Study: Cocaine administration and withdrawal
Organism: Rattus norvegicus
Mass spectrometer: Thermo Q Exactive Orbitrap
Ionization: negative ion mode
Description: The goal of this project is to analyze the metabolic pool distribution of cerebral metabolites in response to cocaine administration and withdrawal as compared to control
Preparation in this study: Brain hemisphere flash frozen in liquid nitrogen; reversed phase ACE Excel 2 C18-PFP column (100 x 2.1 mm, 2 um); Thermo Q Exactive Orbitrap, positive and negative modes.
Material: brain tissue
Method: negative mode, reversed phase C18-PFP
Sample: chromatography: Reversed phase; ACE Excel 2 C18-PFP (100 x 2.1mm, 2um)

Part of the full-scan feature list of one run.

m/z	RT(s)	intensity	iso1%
738.0	180	2.3e4	48
759.2	180	1.1e4	-
411.2	180	9.2e3	-
892.7	180	8.5e3	-
773.1	181	3.5e4	45
750.2	181	3.0e4	-
287.1	181	2.5e4	12
775.2	181	2.0e4	40
770.5	181	1.8e4	52
271.1	181	1.8e4	-
903.8	181	1.1e4	56
242.2	181	1.1e4	-
421.2	181	7.8e3	-
377.2	181	2.4e4	21
350.1	181	2.2e4	26
726.1	181	1.7e4	-
760.2	181	9.1e3	-
849.9	181	8.7e3	-
871.2	181	7.3e3	-
820.3	181	6.1e3	-
846.8	182	2.1e4	48
397.2	182	1.9e4	35
795.1	182	8.5e3	-
338.4	182	6.7e3	-
629.2	182	6.2e3	-
465.2	182	2.4e4	27
253.1	182	2.3e4	-
803.8	182	1.3e4	-
802.9	182	9.2e3	-
803.2	183	1.1e4	-
507.3	184	8.0e3	-
373.0	184	2.8e4	24
241.2	184	1.2e4	-
395.1	184	7.8e3	33
283.1	185	2.9e4	23
970.2	185	2.6e4	62
880.2	185	1.9e4	-
816.0	185	6.7e3	-
639.0	185	6.0e3	48
531.0	185	1.8e4	40
